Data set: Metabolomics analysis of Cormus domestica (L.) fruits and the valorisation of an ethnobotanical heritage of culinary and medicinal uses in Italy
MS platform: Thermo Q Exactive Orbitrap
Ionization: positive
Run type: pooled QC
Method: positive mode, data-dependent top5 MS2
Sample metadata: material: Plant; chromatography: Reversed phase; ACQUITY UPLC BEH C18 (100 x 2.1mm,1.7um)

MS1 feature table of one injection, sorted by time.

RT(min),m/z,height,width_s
6.09,326.217,6.3e6,3
6.09,260.186,6.0e6,4
6.09,309.191,5.6e6,3
6.09,211.130,5.3e6,3
6.09,145.122,5.0e6,3
6.09,147.138,4.9e6,3
6.09,393.143,3.7e6,3
6.09,311.146,3.2e6,5
6.09,639.356,3.0e6,3
6.09,281.172,2.4e6,4
6.09,171.138,2.3e6,4
6.09,347.147,2.0e6,5
6.09,397.219,1.7e6,4
6.09,417.110,1.4e6,3
6.09,409.115,1.1e6,3
6.09,377.166,1.1e6,3
6.09,334.222,9.3e5,6
6.09,354.248,8.5e5,3
6.09,399.161,6.9e5,3
6.09,213.185,6.9e5,3
6.09,306.191,6.6e5,3
6.09,419.106,6.4e5,3
6.09,352.233,6.0e5,4
6.11,115.075,3.8e6,5
6.11,177.088,3.5e6,4
6.11,97.065,2.6e6,4
6.11,381.188,2.0e6,8
6.11,137.096,1.9e6,6
6.11,553.262,1.2e6,3
6.11,179.107,9.6e5,32
6.11,332.065,8.4e5,6
6.11,333.206,7.7e5,3
6.12,487.194,4.5e6,3
6.12,399.199,3.1e6,5
6.12,115.039,2.2e6,20
6.12,481.159,1.9e6,4
6.12,403.194,1.3e6,13
6.12,443.225,1.1e6,5
6.12,295.102,9.7e5,3
6.12,435.163,7.4e5,3
6.12,457.241,6.8e5,6
6.12,334.274,6.1e5,10
6.13,276.180,2.5e6,4
6.13,401.214,1.9e6,6
6.13,248.149,1.4e6,4
6.13,218.211,8.0e5,3
6.15,143.034,1.4e6,11
6.15,369.188,1.2e6,20
6.15,193.120,9.9e5,3
6.16,357.188,3.0e6,5
6.16,126.981,2.1e6,154
6.16,529.390,1.3e6,3
6.16,137.132,1.0e6,6
6.16,385.183,1.0e6,19
6.16,540.380,9.6e5,3
6.16,518.399,9.3e5,3
6.16,441.173,6.3e5,3
6.19,129.091,2.6e6,5
6.19,325.162,2.3e6,11
6.19,183.102,1.6e6,9
6.20,403.230,3.2e6,3
6.20,267.120,2.6e6,6
6.20,167.106,2.5e6,12
6.20,381.248,1.4e6,3
6.20,397.219,1.2e6,4
6.20,387.199,1.1e6,6
6.20,393.188,9.6e5,4
6.20,329.193,8.4e5,5
6.20,205.083,7.1e5,6
6.20,201.185,6.6e5,3
6.20,177.164,6.4e5,3
6.20,213.185,5.8e5,3
6.21,195.138,5.9e6,4
6.21,311.146,5.5e6,4
6.21,257.136,5.4e6,4
6.21,213.148,3.7e6,4
6.21,258.206,3.3e6,4
6.21,253.141,3.0e6,9
6.21,230.175,2.7e6,4
6.21,493.134,1.4e6,4
6.21,235.154,1.3e6,4
6.21,334.222,1.1e6,5
6.21,252.180,1.1e6,4
6.21,145.086,9.5e5,4
6.21,515.116,7.2e5,4
6.23,323.146,2.8e6,5
6.23,191.143,2.2e6,12
6.23,279.157,1.5e6,11
6.23,143.034,1.3e6,11
6.23,90.977,1.1e6,12
6.23,117.091,1.0e6,4
6.24,217.143,2.1e6,5
6.24,203.128,1.1e6,4
6.24,283.188,9.9e5,15
6.24,206.139,7.1e5,4
6.24,189.112,6.9e5,4
6.26,463.325,6.3e6,4
6.26,287.146,3.7e6,3
6.26,441.343,3.2e6,3
6.26,401.214,2.3e6,6
6.26,229.141,2.1e6,5
6.26,211.132,9.1e5,8
6.26,277.141,8.4e5,6
6.26,207.159,8.4e5,3
6.27,134.996,5.3e6,60
6.27,249.110,3.4e6,3
6.27,169.086,3.1e6,5
6.27,251.125,2.7e6,9
6.27,337.162,1.6e6,5
6.27,395.204,8.8e5,3
6.27,163.039,8.0e5,5
6.27,249.146,7.4e5,4
6.27,217.047,6.2e5,4
6.28,407.792,3.4e6,2
6.28,135.117,2.9e6,4
6.28,417.173,2.4e6,3
6.28,487.215,2.3e6,3
6.28,350.217,2.0e6,4
6.28,171.138,1.7e6,4
6.28,395.191,1.4e6,3
6.28,377.180,8.8e5,4
6.28,356.254,8.4e5,3
6.28,217.180,7.6e5,7
6.30,396.801,5.8e6,3
6.30,306.243,4.0e6,3
6.30,211.169,8.9e5,4
6.30,241.104,8.2e5,5
6.30,308.568,6.9e5,3
6.31,724.569,3.5e6,5
6.31,75.499,2.3e6,4
6.31,375.241,1.2e6,3
6.31,379.232,8.8e5,7
6.31,430.229,8.2e5,4
6.31,75.610,7.3e5,3
6.32,372.214,5.1e6,3
6.32,696.538,4.5e6,4
6.32,368.219,4.3e6,4
6.32,77.942,3.5e6,4
6.32,373.214,3.0e6,4
6.32,717.467,2.9e6,3
6.32,114.091,2.4e6,4
6.32,85.064,2.2e6,3
6.32,698.485,2.0e6,3
6.32,393.226,1.8e6,4
6.32,370.717,1.8e6,4
6.32,78.054,1.8e6,4
6.32,366.715,1.7e6,4
6.32,382.728,1.4e6,3
6.32,78.053,1.2e6,4
6.32,369.216,1.2e6,4
6.32,769.481,1.2e6,4
6.32,763.463,1.0e6,3
6.32,85.189,7.1e5,3
6.32,350.269,7.0e5,5
6.32,145.122,6.7e5,4
6.34,213.112,7.0e6,3
6.34,230.139,3.9e6,3
6.34,159.117,3.9e6,6
6.34,177.127,2.6e6,7
6.34,227.128,2.4e6,5
6.34,195.102,2.1e6,3
6.34,396.235,1.8e6,5
6.34,217.120,1.7e6,6
6.34,167.107,1.6e6,5
6.34,352.239,1.1e6,4
6.35,332.258,1.7e6,4
6.36,325.227,4.4e6,4
6.36,115.039,1.4e6,6
6.36,306.191,6.9e5,5
6.38,441.173,5.8e6,4
6.38,436.217,3.2e6,4
6.38,281.172,2.2e6,4
6.38,195.099,1.1e6,15
6.38,401.180,1.0e6,3
6.38,133.065,5.7e5,10
6.39,295.151,7.0e6,4
6.39,211.133,1.5e6,10
6.39,337.162,1.4e6,7
6.39,233.115,1.4e6,4
6.39,383.169,1.0e6,4
6.39,318.227,7.7e5,3
6.40,325.162,1.4e6,15
6.42,209.078,1.9e6,7
6.42,397.183,1.2e6,13
6.42,140.068,1.1e6,13
6.42,244.227,8.6e5,9
6.42,353.157,5.8e5,14
6.43,209.114,3.6e6,5
6.43,281.136,2.1e6,4
6.43,369.188,1.7e6,14
6.43,487.215,1.5e6,7
6.43,155.143,1.1e6,3
6.43,207.099,1.0e6,15
6.43,201.148,6.3e5,6
6.43,203.049,5.6e5,5
6.44,129.052,4.1e6,14
6.44,433.204,1.4e6,3
6.44,329.243,1.1e6,3
6.44,329.193,7.6e5,7
6.44,265.141,7.5e5,14
6.46,293.136,3.3e6,6
6.46,97.028,2.9e6,144
6.46,339.141,2.3e6,5
6.46,162.991,1.5e6,41
6.46,293.172,1.1e6,15
6.46,334.186,6.8e5,5
6.47,301.162,3.9e6,9
6.47,323.146,2.9e6,4
6.47,211.094,2.8e6,5
6.47,453.173,1.7e6,3
6.47,346.263,1.4e6,3
6.47,249.146,1.3e6,5
6.47,283.154,9.4e5,8
6.47,233.117,9.3e5,3
6.47,209.153,8.0e5,5
6.47,163.112,8.0e5,4
6.47,318.191,6.6e5,3
6.48,529.882,6.2e6,3
6.48,518.891,6.1e6,3
6.48,399.199,5.2e6,4
6.48,540.873,3.0e6,3
6.48,215.164,2.0e6,6
6.48,181.122,1.7e6,5
6.48,609.230,1.5e6,3
6.48,143.034,1.3e6,10
6.48,385.183,1.2e6,14
6.48,203.128,1.0e6,5
6.48,239.162,1.0e6,11
6.48,436.217,9.6e5,3
6.48,387.199,9.6e5,7
6.48,287.102,9.3e5,5
6.48,189.112,7.6e5,4
6.48,215.128,7.6e5,4
6.48,165.088,7.1e5,4
6.48,179.143,5.9e5,4
6.50,417.173,6.9e6,3
6.50,453.343,5.5e6,3
6.50,464.334,4.9e6,3
6.50,227.128,4.6e6,6
6.50,153.127,4.0e6,5
6.50,249.110,2.7e6,6
6.50,395.191,2.6e6,3
6.50,139.112,1.7e6,17
6.50,377.180,1.6e6,3
6.50,297.167,1.3e6,6
6.50,163.987,1.3e6,106
6.50,197.114,1.2e6,4
6.50,157.122,1.1e6,17
6.50,412.217,9.8e5,3
6.50,359.170,9.7e5,3
6.51,327.141,1.7e6,6
6.51,283.188,1.2e6,5
6.51,353.193,9.8e5,7
6.51,365.157,6.7e5,15
6.54,403.230,1.1e6,5
6.54,417.118,6.5e5,3
6.55,313.162,8.1e5,9
6.55,200.201,5.9e5,4
6.55,297.196,5.7e5,7
6.57,323.146,6.4e6,4
6.57,241.203,2.7e6,3
6.57,159.080,2.4e6,3
6.57,381.188,1.6e6,10
6.57,401.214,1.5e6,4
6.57,346.222,1.3e6,3
6.57,330.227,8.1e5,6
6.57,383.204,7.3e5,14
6.57,443.225,6.5e5,12
6.57,457.241,5.6e5,19
6.58,295.151,4.5e6,3
6.58,576.409,2.9e6,2
6.58,213.146,2.7e6,3
6.58,307.151,2.3e6,6
6.58,318.191,1.8e6,4
6.58,355.172,1.6e6,3
6.58,302.196,1.1e6,5
6.58,277.717,1.0e6,3
6.58,267.159,9.5e5,10
6.58,357.188,5.8e5,8
6.59,247.063,6.3e6,4
6.59,257.054,5.7e6,3
6.59,249.101,2.9e6,4
6.59,254.057,2.8e6,4
6.59,247.139,2.3e6,4
6.59,393.193,2.1e6,3
6.59,215.113,1.8e6,3
6.59,278.081,1.4e6,3
6.59,249.063,1.3e6,3
6.59,256.055,1.2e6,3
6.59,83.085,1.2e6,6
6.59,70.073,7.6e5,3
6.61,147.138,1.7e6,3
6.61,360.289,8.7e5,3
6.61,317.113,8.5e5,4
6.61,144.138,6.5e5,6
6.62,428.756,5.9e6,4
6.62,424.762,5.9e6,4
6.62,436.217,5.3e6,4
6.62,429.756,4.8e6,4
6.62,809.622,4.1e6,4
6.62,90.506,3.3e6,4
6.62,90.508,3.0e6,4
6.62,99.199,2.9e6,4
6.62,88.064,2.4e6,2
6.62,88.065,2.3e6,2
6.62,427.258,2.0e6,3
6.62,830.551,1.9e6,4
6.62,882.565,1.4e6,3
6.62,90.619,1.4e6,4
6.62,90.617,1.3e6,4
6.62,408.782,1.2e6,4
6.62,431.783,9.5e5,3
6.62,396.297,5.6e5,5
6.63,449.768,2.0e6,4
6.63,423.257,1.9e6,4
6.63,837.653,1.5e6,5
6.63,439.269,1.1e6,3
6.63,426.771,8.1e5,4
6.63,419.832,7.6e5,4
6.63,417.772,6.9e5,4
6.63,201.148,6.9e5,7
6.63,174.131,6.6e5,20
6.63,387.799,5.9e5,3
6.65,575.433,3.3e6,3
6.65,452.777,2.3e6,5
6.65,353.145,2.1e6,3
6.65,430.322,1.4e6,5
6.65,141.127,8.0e5,6
6.65,340.260,7.1e5,5
6.65,486.771,5.7e5,5
6.66,209.153,3.6e6,4
6.66,299.110,3.0e6,3
6.66,231.135,1.8e6,3
6.66,191.143,1.4e6,4
6.66,143.034,1.3e6,5
6.66,403.230,1.2e6,3
6.66,277.128,1.2e6,3
6.66,137.132,9.2e5,6
6.66,586.424,6.6e5,3
6.67,301.162,5.3e6,3
6.67,509.885,3.7e6,3
6.67,520.876,2.6e6,3
6.67,355.172,2.0e6,4
6.67,165.091,9.1e5,6
6.67,469.277,8.0e5,3
6.67,281.136,7.9e5,6
6.67,237.185,6.8e5,6
6.69,207.135,4.7e6,3
6.69,253.141,3.3e6,4
6.69,185.153,2.1e6,4
6.69,295.188,1.9e6,3
6.69,269.136,1.9e6,6
6.69,167.143,1.9e6,4
6.69,211.094,1.4e6,5
6.69,213.148,1.3e6,7
6.69,263.125,1.2e6,5
6.69,211.131,1.1e6,5
6.69,327.178,1.1e6,11
6.69,198.149,6.8e5,3
6.69,257.136,5.6e5,6
6.70,237.109,1.3e6,5
6.70,445.240,5.7e5,5
6.71,367.172,1.0e6,11
6.71,197.078,5.7e5,9
6.73,373.147,5.6e6,4
6.73,129.052,4.0e6,11
6.73,293.136,3.2e6,6
6.73,331.209,2.0e6,9
6.73,339.141,1.6e6,4
6.73,143.034,1.3e6,10
6.73,140.068,1.0e6,9
6.73,236.167,1.0e6,57
6.73,293.172,9.3e5,10
6.73,397.183,8.9e5,9
6.73,316.212,7.0e5,5
6.73,309.227,6.9e5,11
6.74,368.191,3.1e6,3
6.74,323.146,2.9e6,7
6.74,231.050,1.6e6,4
6.74,325.162,1.3e6,7
6.74,197.114,1.3e6,7
6.74,117.091,1.3e6,35
6.74,321.167,9.2e5,10
6.74,346.222,6.9e5,4
6.75,327.141,5.6e6,6
6.75,279.157,2.2e6,4
6.75,350.217,8.9e5,6
6.75,343.115,7.0e5,5
6.75,322.186,5.7e5,8
6.77,351.178,1.1e6,11
6.78,631.975,1.3e6,3
6.78,115.039,1.3e6,49
6.78,337.162,1.1e6,5
6.78,642.965,1.0e6,3
6.78,385.183,9.9e5,6
6.78,436.307,9.2e5,3
6.78,283.188,7.9e5,7
6.78,289.141,7.4e5,7
6.80,173.985,3.2e6,12
6.80,167.143,2.6e6,4
